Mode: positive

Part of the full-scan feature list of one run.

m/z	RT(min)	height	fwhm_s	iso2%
103.963	16.00	1.4e1	19	-
171.155	16.00	1.3e1	13	-
440.381	16.00	1.3e1	17	-
119.964	16.00	3.0e0	5	-
538.189	16.02	1.4e1	8	-
715.214	16.02	1.2e1	7	-
138.983	16.04	1.9e1	6	-
141.963	16.04	1.1e1	8	-
612.210	16.04	8.1e0	6	-
396.351	16.05	1.1e1	9	-
336.326	16.05	9.7e0	9	-
419.333	16.05	4.9e0	15	-
445.148	16.05	3.0e0	6	-
408.368	16.09	5.1e0	10	-
445.148	16.09	3.0e0	6	-
438.398	16.10	1.2e1	6	-
610.205	16.10	9.1e0	7	-
575.451	16.10	7.1e0	9	-
100.082	16.10	6.1e0	8	-
293.301	16.10	5.1e0	4	-
345.822	16.10	5.1e0	6	-
584.504	16.10	3.0e0	8	-
511.498	16.10	2.0e0	9	-
391.297	16.12	2.3e1	11	-
145.961	16.12	2.1e1	9	-
427.402	16.12	1.0e1	4	-
335.300	16.12	1.0e1	12	-
455.389	16.12	5.1e0	6	-
537.525	16.12	3.0e0	7	-
503.402	16.12	3.0e0	7	-
149.029	16.15	1.3e1	7	-
466.427	16.15	4.1e0	8	-
570.483	16.17	1.9e1	7	-
256.280	16.19	7.4e0	7	-
124.090	16.19	5.1e0	8	-
141.072	16.19	3.0e0	6	-
282.287	16.21	2.2e1	11	-
688.226	16.21	4.1e0	7	-
206.076	16.21	3.0e0	10	-
536.190	16.22	2.1e1	12	-
103.095	16.22	1.1e1	10	-
504.352	16.22	2.0e0	13	-
484.402	16.24	1.9e1	4	-
526.464	16.24	1.5e1	7	-
482.439	16.26	9.4e0	8	-
352.326	16.26	8.1e0	9	-
350.344	16.26	3.0e0	5	-
685.235	16.26	3.0e0	11	-
149.035	16.27	9.1e0	8	-
133.979	16.27	6.1e0	6	-
539.191	16.27	5.1e0	11	-
483.421	16.27	4.1e0	6	-
279.172	16.29	5.1e0	11	-
171.157	16.31	2.0e1	24	-
115.969	16.31	1.7e1	9	-
610.220	16.31	9.1e0	16	-
408.946	16.31	7.1e0	8	-
100.017	16.32	8.1e0	7	-
103.093	16.32	7.7e0	8	-
611.209	16.32	6.1e0	9	-
179.081	16.32	4.1e0	10	-
571.487	16.32	3.0e0	10	-
172.993	16.34	6.1e0	7	-
106.913	16.36	1.4e1	31	-
537.187	16.38	1.4e1	11	-
138.986	16.38	9.1e0	9	-
101.513	16.38	8.1e0	14	-
112.091	16.38	3.0e0	7	-
291.274	16.39	6.1e0	6	-
108.085	16.39	5.1e0	6	-
117.965	16.41	5.1e0	7	-
103.960	16.43	1.2e1	24	-
143.005	16.43	5.1e0	7	-
145.956	16.44	4.1e0	10	-
370.267	16.44	2.0e0	9	-
170.105	16.46	1.9e1	13	-
133.981	16.46	3.0e0	7	-
526.451	16.48	1.2e1	5	-
124.090	16.48	6.1e0	14	-
142.105	16.49	1.5e1	25	-
116.109	16.49	2.0e0	9	-
184.991	16.51	8.4e0	9	-
570.500	16.51	4.1e0	8	-
291.266	16.53	3.0e0	9	-
101.510	16.55	7.1e0	6	-
182.195	16.56	3.0e0	8	-
279.179	16.60	6.1e0	8	-
146.987	16.61	1.5e1	11	-
103.963	16.61	1.3e1	14	-
335.299	16.65	4.1e0	11	-
138.987	16.66	3.0e0	9	-
144.990	16.68	2.0e1	34	-
243.896	16.68	1.0e1	7	-
101.659	16.70	2.0e0	14	-
103.091	16.72	6.1e0	8	-
207.169	16.72	4.1e0	13	-
149.029	16.73	1.6e1	5	-
170.100	16.73	9.1e0	16	-
108.084	16.75	4.1e0	4	-
100.017	16.77	4.1e0	10	-
100.081	16.80	4.1e0	10	-
167.042	16.80	3.0e0	7	-
102.091	16.82	2.1e1	12	-
926.334	16.82	2.0e0	7	-
146.988	16.87	9.1e0	6	-
103.095	16.87	5.1e0	11	-
149.941	16.89	1.8e1	8	-
924.320	16.90	3.0e0	7	-
145.966	17.00	4.1e0	4	-
114.095	17.06	2.0e0	14	-
142.100	17.09	9.1e0	10	-
211.179	17.09	6.1e0	6	-
170.106	17.11	9.1e0	11	-
103.099	17.11	6.1e0	15	-
103.962	17.12	1.6e1	22	-
120.066	17.12	4.1e0	13	-
108.909	17.14	7.1e0	4	-
526.455	17.14	7.1e0	10	-
440.383	17.16	4.1e0	3	-
111.028	17.19	4.1e0	8	-
187.132	17.21	7.5e0	4	-
103.093	17.24	5.7e0	7	-
199.199	17.26	5.1e0	7	-
167.120	17.28	5.1e0	6	-
570.479	17.28	4.1e0	12	-
610.195	17.29	4.1e0	6	-
108.085	17.29	3.0e0	9	-
234.975	17.33	1.4e1	9	-
537.179	17.36	4.1e0	8	-
236.975	17.38	1.6e1	9	-
106.910	17.38	1.3e1	7	-
171.155	17.38	9.1e0	12	-
100.515	17.41	5.1e0	17	-
142.103	17.46	7.1e0	9	-
538.194	17.50	2.0e0	9	-
144.988	17.57	1.6e1	5	-
195.131	17.58	5.1e0	13	-
526.453	17.58	4.1e0	8	-
112.093	17.60	1.9e1	5	-
105.961	17.62	7.1e0	7	-
158.159	17.62	4.1e0	9	-
111.097	17.63	4.1e0	9	-
141.116	17.65	2.0e0	8	-
108.087	17.67	8.1e0	7	-
445.338	17.68	1.6e1	8	-
487.395	17.68	8.1e0	6	-
358.290	17.70	4.1e0	6	-
264.939	17.72	8.1e0	6	-
236.976	17.74	1.9e1	8	-
104.116	17.74	2.0e0	8	-
415.320	17.75	7.1e0	9	-
698.247	17.79	2.0e1	6	-
530.872	17.79	1.2e1	5	-
105.961	17.85	1.8e1	7	-
110.025	17.89	1.6e1	6	-
100.939	17.89	1.1e1	6	-
131.940	17.91	2.1e1	5	-
163.946	17.91	1.3e1	9	-
127.463	17.94	2.1e1	10	-
716.587	17.96	2.0e1	7	-
204.980	17.97	1.8e1	9	-
503.709	17.97	1.4e1	6	-
379.799	17.99	1.5e1	8	-
116.976	18.01	1.3e1	16	-
414.817	18.02	2.3e1	9	-
176.981	18.02	1.8e1	13	-
423.797	18.02	1.8e1	8	-
288.837	18.02	1.8e1	12	-
487.729	18.02	1.6e1	4	-
475.723	18.02	1.5e1	9	-
290.831	18.04	1.1e1	7	-
510.707	18.04	9.5e0	12	-
518.684	18.06	2.1e1	7	-
598.632	18.06	1.7e1	7	-
512.698	18.06	1.6e1	9	-
147.943	18.06	1.6e1	8	-
484.759	18.06	1.5e1	8	-
811.493	18.06	1.3e1	9	-
659.598	18.06	1.3e1	8	-
667.618	18.08	1.6e1	11	-
404.772	18.09	2.3e1	7	-
399.770	18.09	1.8e1	8	-
540.689	18.09	1.5e1	10	-
236.949	18.09	1.4e1	14	-
401.764	18.11	2.1e1	7	-
124.962	18.11	1.5e1	15	-
662.592	18.13	1.5e1	11	-
640.632	18.13	1.4e1	6	-
135.955	18.13	1.3e1	13	-
687.582	18.14	1.1e1	7	-
274.878	18.18	1.5e1	7	-
155.978	18.18	1.4e1	5	-
450.768	18.19	1.2e1	10	-
178.999	18.19	1.1e1	24	-
271.892	18.19	9.1e0	6	-
176.983	18.21	8.1e0	7	-
546.681	18.23	1.6e1	11	-
451.800	18.23	1.5e1	6	-
446.784	18.25	1.6e1	7	-
293.853	18.25	8.5e0	5	-
400.761	18.26	1.3e1	8	-
383.857	18.28	1.8e1	17	-
441.777	18.28	1.5e1	7	-
246.869	18.30	1.4e1	7	-
551.651	18.30	1.1e1	5	-
624.620	18.30	1.0e1	13	-
297.096	18.31	1.3e1	9	-
144.973	18.33	1.4e1	12	-
100.018	18.33	1.0e1	13	-
475.755	18.33	6.0e0	8	-
291.836	18.35	1.7e1	9	-
405.755	18.35	1.6e1	11	-
195.927	18.35	1.1e1	7	-
188.990	18.35	7.1e0	10	-
428.745	18.35	6.1e0	12	-
480.748	18.36	1.5e1	13	-
400.771	18.36	9.6e0	8	-
374.869	18.36	6.1e0	8	-
386.862	18.38	1.5e1	8	-
260.896	18.38	1.4e1	6	-
299.879	18.38	1.2e1	7	-
224.000	18.38	8.1e0	7	-
660.586	18.40	5.1e0	6	-
185.991	18.42	1.5e1	6	-
552.688	18.43	1.4e1	8	-
187.972	18.43	1.4e1	11	-
729.571	18.43	9.1e0	10	-
409.766	18.45	9.1e0	7	-
155.971	18.45	5.1e0	8	-
391.304	18.45	5.1e0	10	-
453.791	18.47	1.3e1	9	-
818.507	18.47	4.1e0	11	-
137.970	18.48	1.7e1	13	-
379.847	18.48	1.5e1	7	-
156.976	18.48	1.2e1	5	-
437.775	18.48	1.0e1	5	-
381.863	18.50	1.0e1	8	-
332.849	18.50	1.0e1	9	-
493.762	18.50	8.6e0	9	-
382.851	18.52	2.2e1	7	-
545.666	18.52	1.0e1	8	-
301.875	18.53	2.0e1	5	-
383.858	18.53	1.6e1	12	-
259.869	18.55	1.8e1	8	-
431.760	18.55	1.0e1	10	-
479.785	18.55	5.1e0	9	-
408.786	18.57	1.8e1	10	-
161.975	18.57	1.6e1	6	-
112.964	18.57	1.3e1	9	-
188.982	18.57	6.9e0	14	-
278.907	18.57	6.1e0	7	-
185.998	18.60	1.6e1	6	-
409.777	18.62	1.4e1	8	-
480.729	18.62	7.1e0	8	-
303.891	18.64	1.4e1	8	-
445.795	18.64	1.0e1	6	-
223.993	18.64	7.1e0	7	-
439.783	18.64	6.1e0	8	-
147.962	18.65	1.9e1	9	-
298.100	18.67	1.3e1	12	-
111.976	18.67	6.1e0	9	-
401.761	18.67	5.1e0	7	-
149.962	18.67	5.1e0	9	-
260.890	18.69	9.1e0	10	-
541.695	18.69	5.1e0	6	-
156.978	18.70	1.6e1	7	-
382.864	18.70	1.5e1	7	-
289.840	18.70	1.1e1	5	-
149.028	18.70	4.1e0	4	-
589.681	18.70	4.1e0	13	-
300.873	18.72	1.3e1	13	-
161.978	18.72	9.7e0	4	-
411.767	18.72	9.1e0	7	-
100.983	18.72	5.1e0	4	-
339.833	18.74	1.2e1	11	-
223.997	18.74	6.1e0	13	-
281.065	18.76	2.1e1	15	-
306.910	18.76	1.3e1	10	-
446.771	18.76	9.1e0	10	-
124.963	18.76	7.7e0	9	-
328.870	18.76	4.9e0	9	-
103.970	18.77	1.1e1	15	-
105.974	18.77	4.1e0	7	-
146.966	18.79	1.8e1	6	-
301.872	18.79	1.4e1	15	-
382.854	18.79	1.3e1	11	-
144.967	18.81	1.6e1	14	-
135.951	18.81	1.0e1	10	-
290.838	18.82	7.1e0	12	-
343.846	18.84	9.1e0	10	-
155.016	18.84	7.1e0	7	-
290.906	18.86	4.5e0	7	-
161.978	18.87	1.4e1	12	-
103.968	18.89	1.1e1	22	-
112.964	18.89	6.2e0	8	-
117.985	18.91	7.5e0	17	-
101.941	18.91	5.1e0	17	-
139.966	18.93	1.1e1	6	-
306.910	18.93	1.0e1	5	-
342.827	18.94	1.3e1	4	-
113.947	18.94	8.2e0	9	-
185.995	18.96	1.5e1	11	-
142.971	18.96	1.3e1	9	-
107.958	18.96	8.1e0	15	-
155.013	18.96	5.2e0	6	-
452.762	18.96	5.1e0	8	-
391.302	18.96	4.1e0	9	-
140.959	18.98	1.4e1	14	-
398.772	18.98	4.1e0	8	-
383.856	18.99	9.1e0	7	-
100.978	18.99	9.1e0	14	-
236.957	18.99	7.1e0	8	-
623.605	18.99	3.0e0	9	-
380.865	19.01	1.6e1	7	-
144.971	19.01	1.6e1	9	-
440.788	19.01	6.1e0	10	-
135.953	19.03	1.2e1	7	-
259.870	19.03	8.8e0	6	-
149.958	19.03	8.0e0	9	-
340.843	19.04	5.5e0	6	-
286.849	19.06	7.1e0	8	-
400.766	19.06	5.1e0	8	-
256.863	19.06	4.1e0	8	-
437.761	19.08	1.0e1	8	-
102.973	19.08	6.1e0	13	-
479.720	19.08	5.1e0	8	-
140.962	19.10	1.5e1	10	-
128.038	19.10	9.1e0	15	-
179.079	19.11	8.3e0	24	-
116.961	19.13	1.4e1	7	-
342.818	19.15	6.1e0	10	-
488.781	19.15	4.1e0	9	-
195.921	19.16	1.2e1	8	-
178.999	19.16	6.1e0	7	-
250.874	19.18	7.1e0	12	-
281.063	19.20	1.9e1	12	-
144.969	19.20	1.6e1	13	-
161.973	19.20	1.3e1	5	-
113.947	19.20	1.0e1	15	-
382.868	19.20	7.1e0	6	-
223.996	19.21	7.1e0	6	-
341.829	19.23	1.2e1	13	-
102.966	19.23	9.1e0	7	-
484.760	19.23	4.1e0	13	-
344.826	19.25	1.4e1	10	-
405.762	19.25	6.1e0	9	-
138.981	19.27	1.2e1	8	-
187.986	19.27	6.1e0	8	-
140.959	19.28	1.6e1	13	-
149.966	19.28	6.1e0	6	-
105.967	19.30	5.1e0	11	-
343.821	19.32	9.1e0	9	-
102.975	19.35	6.1e0	8	-
265.876	19.37	1.3e1	7	-
188.992	19.40	6.1e0	6	-
281.068	19.42	1.8e1	5	-
